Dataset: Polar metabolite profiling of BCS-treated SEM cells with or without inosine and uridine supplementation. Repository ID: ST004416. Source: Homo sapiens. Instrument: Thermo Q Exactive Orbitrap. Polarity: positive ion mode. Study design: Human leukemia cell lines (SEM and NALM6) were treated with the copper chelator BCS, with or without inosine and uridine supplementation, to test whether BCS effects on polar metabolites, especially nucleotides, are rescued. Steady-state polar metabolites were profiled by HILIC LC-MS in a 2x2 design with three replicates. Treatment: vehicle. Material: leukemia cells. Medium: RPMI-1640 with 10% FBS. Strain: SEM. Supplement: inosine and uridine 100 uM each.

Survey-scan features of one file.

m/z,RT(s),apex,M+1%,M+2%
738.447,127,5.3e6,71,-
606.871,127,5.0e6,42,-
421.259,127,4.6e6,42,-
443.272,127,3.9e6,14,-
377.233,127,3.9e6,-,-
673.410,127,3.0e6,-,-
512.986,127,2.7e6,82,-
498.310,127,2.6e6,17,-
695.423,127,2.6e6,-,-
527.661,127,2.2e6,111,-
487.299,127,2.1e6,-,-
542.337,127,2.1e6,75,-
312.326,127,1.7e6,-,-
327.008,127,1.4e6,-,-
826.498,127,1.3e6,-,-
384.295,127,9.2e5,-,-
628.381,128,9.6e6,59,-
584.356,128,7.1e6,-,-
399.248,128,5.9e6,14,-
465.285,128,2.8e6,43,-
483.634,128,2.0e6,60,-
379.248,128,1.6e6,45,-
825.487,128,1.4e6,-,-
761.463,128,1.3e6,-,-
498.979,128,1.3e6,-,-
912.536,128,1.0e6,45,-
717.437,129,2.1e6,-,-
784.489,129,1.0e6,-,-
672.408,130,9.6e6,68,-
694.420,130,8.5e6,-,-
335.106,130,3.8e6,18,-
562.844,130,3.1e6,36,-
160.043,130,3.1e6,-,-
518.318,130,2.5e6,-,-
740.463,130,1.7e6,-,-
443.774,130,1.5e6,-,-
176.071,130,1.5e6,-,-
180.175,130,1.3e6,-,-
346.706,130,1.2e6,-,-
401.262,130,1.1e6,-,-
673.911,130,1.1e6,-,-
368.719,130,1.1e6,-,-
226.180,132,2.8e7,15,-
244.190,132,1.7e7,14,-
648.379,132,1.2e7,33,-
692.405,132,1.0e7,37,-
606.370,132,8.1e6,-,-
736.432,132,7.2e6,35,-
780.457,132,5.6e6,38,-
540.330,132,3.7e6,59,-
824.484,132,3.5e6,-,-
651.398,132,2.7e6,-,-
496.339,132,1.7e6,27,-
377.734,132,1.6e6,30,-
827.001,132,1.1e6,-,-
572.021,132,9.8e5,-,-
357.235,133,1.2e6,-,-
329.005,133,1.1e6,-,-
652.411,134,4.0e6,-,-
584.858,134,3.9e6,36,-
498.645,134,2.0e6,-,-
198.185,134,1.8e6,-,-
229.199,134,9.6e5,-,-
604.354,135,1.2e7,30,-
560.327,135,1.1e7,28,-
212.165,135,7.9e6,12,-
520.333,135,6.0e6,26,-
564.359,135,5.9e6,26,-
562.343,135,5.6e6,-,-
608.385,135,5.3e6,24,-
230.175,135,3.5e6,-,-
696.436,135,2.5e6,-,-
355.220,135,2.2e6,45,-
399.748,135,1.9e6,-,-
309.227,135,1.7e6,-,-
518.819,135,1.7e6,-,-
496.304,135,1.6e6,59,-
163.075,135,1.3e6,-,-
240.162,135,1.2e6,-,-
295.211,135,1.0e6,-,-
516.302,136,7.7e6,26,-
476.306,136,5.0e6,26,-
343.295,136,3.3e6,22,-
149.060,136,2.9e6,12,-
251.185,136,2.3e6,-,-
214.180,136,1.2e6,-,-
241.170,137,6.7e6,27,-
216.159,137,1.4e6,-,-
472.275,138,5.0e6,22,-
198.149,138,4.7e6,11,-
432.280,138,4.3e6,20,-
388.254,138,3.4e6,21,-
428.248,138,2.4e6,20,-
216.196,138,1.3e6,-,-
260.185,138,9.5e5,-,-
344.227,140,2.5e6,-,-
239.066,143,9.1e6,11,-
300.201,143,2.2e6,-,-
283.175,143,1.5e6,-,-
184.133,144,1.2e6,-,-
239.149,146,8.1e6,10,-
256.175,146,1.8e6,-,-
238.082,148,1.2e6,-,-
195.123,152,1.0e7,9,-
114.091,156,2.2e6,-,-
121.076,157,9.7e5,-,-
167.081,158,6.9e6,8,-
170.118,158,2.7e6,-,-
406.999,158,2.3e6,19,-
149.071,158,1.1e6,-,-
442.037,159,4.6e7,19,8
425.010,159,1.8e6,20,-
462.966,159,1.3e6,25,-
447.995,159,1.0e6,-,-
188.128,159,9.8e5,-,-
378.968,159,9.2e5,-,-
151.096,164,4.4e6,8,-
168.123,164,1.1e6,-,-
170.045,166,3.6e6,11,-
188.055,168,1.8e6,-,-
246.170,170,1.1e6,-,-
256.092,172,9.5e5,-,-
472.275,173,2.1e6,19,-
155.081,173,1.1e6,-,-
428.248,174,1.0e6,-,-
466.907,178,2.5e6,16,19
878.876,178,1.4e6,32,28
873.920,178,1.1e6,49,40
477.950,179,3.9e6,16,19
123.055,179,2.4e6,-,-
450.933,180,9.4e6,17,14
102.055,181,1.3e6,-,-
502.040,181,1.2e6,-,-
232.154,182,7.5e6,11,-
165.048,183,1.0e6,-,-
289.091,186,7.7e6,12,2
446.010,186,9.2e5,-,-
442.037,187,1.3e7,19,9
127.039,187,6.0e6,7,-
257.076,188,1.6e7,12,1
239.066,188,9.6e6,-,-
353.116,188,1.4e6,22,-
445.977,189,1.4e8,18,13
220.118,189,1.0e7,-,-
410.940,189,2.2e6,20,14
185.092,191,1.4e7,9,-
240.069,191,1.0e6,-,-
648.461,194,3.5e6,-,-
647.458,197,7.2e6,-,-
649.464,197,1.0e6,-,-
130.159,198,2.3e6,-,-
170.081,199,2.4e6,9,-
343.113,199,2.1e6,-,-
221.121,202,1.0e6,-,-
118.086,204,2.2e6,-,-
113.071,206,9.8e5,-,-
129.104,216,2.2e6,-,-
180.087,217,5.5e6,6,-
143.081,224,1.6e6,-,-
124.087,224,9.5e5,-,-
117.085,227,1.9e6,-,-
143.081,227,1.8e6,7,-
136.062,228,7.9e6,6,-
120.081,233,5.8e6,8,-
176.113,234,2.0e7,-,-
166.086,234,1.2e7,10,1
175.110,234,1.7e6,-,-
117.085,235,3.5e6,-,-
114.066,235,2.7e6,6,-
129.105,236,1.1e7,-,-
289.055,236,4.6e6,13,-
128.101,236,1.0e6,-,-
126.101,236,9.8e5,-,-
172.106,237,1.7e6,4,-
124.087,239,2.1e6,6,-
139.119,243,1.1e6,-,-
132.102,248,5.8e6,-,-
130.159,248,3.2e6,-,-
148.060,249,1.3e6,-,-
92.110,253,1.4e6,-,-
204.123,258,2.8e6,13,-
414.034,258,1.4e6,18,-
89.997,258,1.1e6,-,-
812.977,259,1.8e6,-,-
92.110,260,1.9e6,-,-
137.046,262,2.5e6,-,-
148.060,263,2.5e6,8,-
124.087,264,1.3e6,-,-
132.102,265,1.6e7,-,-
130.159,265,4.9e6,-,-
173.092,265,1.8e6,10,-
139.119,266,9.7e6,-,-
86.096,266,4.3e6,-,-
202.071,268,1.2e6,12,-
130.159,273,5.3e6,-,-
192.087,274,3.0e6,8,-
139.119,275,1.1e7,-,-
222.097,275,4.5e6,-,-
187.180,276,2.8e6,11,-
129.105,276,1.9e6,-,-
414.005,278,2.5e8,17,9
809.977,278,2.4e7,35,25
378.968,279,2.9e6,17,10
417.003,283,3.3e6,-,-
130.159,285,6.9e6,-,-
156.072,288,1.9e6,-,-
150.058,289,1.6e6,-,-
138.048,290,1.6e6,-,-
245.065,291,1.5e6,12,-
132.102,293,2.4e7,7,1
139.119,293,1.5e7,-,-
86.096,293,8.2e6,5,-
92.110,293,3.8e6,-,-
118.086,294,3.0e7,6,1
150.058,295,7.5e6,-,-
263.076,295,2.8e6,12,-
156.072,296,1.6e7,-,-
148.060,296,1.6e6,-,-
127.061,297,1.6e6,5,-
133.032,304,5.4e6,-,-
155.069,304,1.2e6,-,-
156.072,305,2.5e7,-,-
150.058,305,1.3e7,-,-
138.048,305,9.2e6,-,-
188.071,305,3.8e6,14,-
109.063,305,1.6e6,-,-
216.134,305,1.1e6,-,-
129.105,305,1.0e6,-,-
104.053,305,9.2e5,-,-
205.097,306,2.9e6,13,-
158.068,306,1.3e6,-,-
88.076,306,9.3e5,-,-
199.107,308,1.1e6,-,-
203.103,310,2.3e6,-,-
130.159,321,9.9e6,9,-
185.092,323,8.6e6,9,-
102.055,327,3.5e7,-,-
516.038,331,1.4e6,-,-
120.065,332,2.7e7,4,1
84.044,332,1.0e6,-,-
143.081,332,1.0e6,-,-
102.055,334,3.4e7,5,-
150.058,335,2.1e6,-,-
185.092,336,4.6e6,9,-
160.133,340,3.9e6,9,-
192.050,341,6.3e6,7,-
178.123,341,2.4e6,-,-
185.092,345,4.6e6,9,-
294.081,345,1.1e6,-,-
276.071,345,1.1e6,-,-
222.097,348,9.3e6,9,2
124.100,348,6.6e6,-,-
77.091,348,2.1e6,-,-
72.081,348,1.1e6,-,-
419.964,353,1.7e6,-,-
122.084,354,1.8e7,-,-
102.128,356,1.9e6,7,-
116.071,358,1.2e8,6,-
122.084,358,1.9e7,-,-
70.065,358,3.5e6,6,-
815.935,358,2.1e6,-,-
75.076,360,1.1e6,-,-
158.154,361,2.2e6,11,-
418.961,362,1.0e7,-,-
814.932,362,6.2e6,-,-
434.935,362,1.8e6,-,-
816.930,362,1.5e6,34,12
230.186,363,1.6e6,12,-
836.913,364,9.6e5,42,25
165.051,365,1.1e6,16,16
120.065,367,1.1e7,-,-
88.112,369,1.0e6,-,-
162.112,370,3.1e6,-,-
390.119,372,1.2e6,14,-
139.050,373,2.6e6,8,-
282.083,376,1.2e6,-,-
122.084,377,2.1e7,-,-
120.065,377,1.5e7,-,-
162.112,377,1.3e7,8,-
118.086,377,1.3e7,-,-
378.139,377,1.1e7,15,3
414.005,377,1.1e7,16,8
185.092,377,5.8e6,8,-
275.087,377,5.7e6,10,-
146.118,377,4.9e6,7,-
247.092,377,3.9e6,-,-
160.133,377,3.8e6,-,-
257.077,377,3.5e6,8,-
233.077,377,3.2e6,-,-
148.060,377,3.1e6,-,-
293.097,377,2.9e6,-,-
130.123,377,2.9e6,8,-
276.071,377,2.7e6,-,-
412.389,377,2.7e6,-,-
158.154,377,2.6e6,-,-
354.336,377,2.4e6,-,-
461.358,377,2.4e6,28,-
463.088,377,2.3e6,12,-
294.081,377,2.2e6,-,-
249.108,377,2.2e6,-,-
322.076,377,2.1e6,12,-
221.113,377,2.0e6,-,-
176.128,377,1.9e6,-,-
442.099,377,1.9e6,14,-
239.149,377,1.7e6,-,-
321.129,377,1.6e6,8,-
231.097,377,1.6e6,-,-
384.152,377,1.5e6,16,-
721.506,377,1.4e6,59,-
279.071,377,1.4e6,16,-
206.102,377,1.3e6,-,-
303.082,377,1.3e6,-,-
445.978,377,1.2e6,-,-
296.131,377,1.2e6,-,-
167.082,377,1.2e6,-,-
203.103,377,1.2e6,-,-
217.082,377,1.1e6,-,-
201.087,377,1.1e6,-,-
289.072,377,1.0e6,-,-
253.104,377,1.0e6,-,-
195.123,377,1.0e6,-,-
457.303,377,1.0e6,-,-
336.326,377,9.8e5,-,-
234.097,377,9.6e5,-,-
130.159,377,9.5e5,-,-
202.071,377,9.2e5,-,-
116.071,378,6.8e7,-,-
263.076,379,9.6e7,11,2
115.039,379,5.0e6,5,-
382.134,379,5.0e6,16,-
285.058,379,4.5e6,-,-
261.060,379,2.1e6,11,33
170.092,379,1.4e6,-,-
197.044,379,1.3e6,11,-
173.056,379,1.3e6,-,-
245.065,380,3.0e7,11,1
136.076,380,4.1e6,9,-
227.055,380,1.5e6,11,-
192.108,382,1.9e7,-,-
182.081,382,1.5e7,10,-
454.177,382,2.9e6,14,-
444.149,382,2.4e6,22,-
144.029,382,1.7e6,-,-
123.044,382,1.2e6,-,-
225.072,383,6.0e6,7,-
174.085,383,4.3e6,-,-
208.045,383,4.0e6,-,-
145.100,383,4.0e6,-,-
165.055,383,3.8e6,10,-
128.071,383,1.8e6,7,83
188.101,383,1.3e6,-,-
327.103,384,1.7e6,15,-
191.105,384,1.3e6,-,-
116.071,386,4.0e7,-,-
190.035,386,6.0e6,-,-
189.087,387,1.0e6,-,-
230.027,391,4.7e6,8,-
307.065,391,2.9e6,14,-
249.108,392,1.5e6,11,-
289.055,392,9.3e5,13,-
166.053,394,1.2e6,-,-
175.108,398,2.4e6,6,-
232.081,400,9.6e5,-,-
166.053,402,3.5e6,-,-
172.067,405,1.9e6,-,-
269.039,411,1.6e6,7,-
247.057,412,6.6e6,7,-
203.066,413,3.2e6,7,-
252.107,413,1.4e6,11,-
185.056,413,1.1e6,-,-
323.012,414,5.0e6,8,9
319.005,414,1.5e6,11,-
171.113,414,1.3e6,-,-
104.071,415,1.8e6,5,-
236.076,416,1.1e6,12,-
192.050,420,6.3e7,7,1
122.081,420,9.8e6,5,-
250.092,420,3.0e6,10,-
293.097,420,1.3e6,-,-
74.096,426,1.9e6,6,-
257.076,430,1.5e6,-,-
214.032,434,1.4e6,8,-
144.982,436,1.1e6,-,-
165.087,437,1.2e6,-,-
120.065,442,5.8e6,-,-
104.107,442,2.5e6,-,-
219.097,442,1.7e6,-,-
441.162,448,1.9e7,21,3
104.107,449,5.1e6,-,-
280.092,449,2.2e6,-,-
86.060,451,6.2e6,-,-
412.117,451,4.7e6,15,-
125.000,451,2.0e6,-,-
122.096,451,1.5e6,-,-
258.000,451,1.3e6,-,-
258.221,451,1.3e6,-,-
411.120,451,1.2e6,-,-
132.025,451,1.0e6,-,-
184.073,452,1.9e6,-,-
132.060,452,1.7e6,-,-
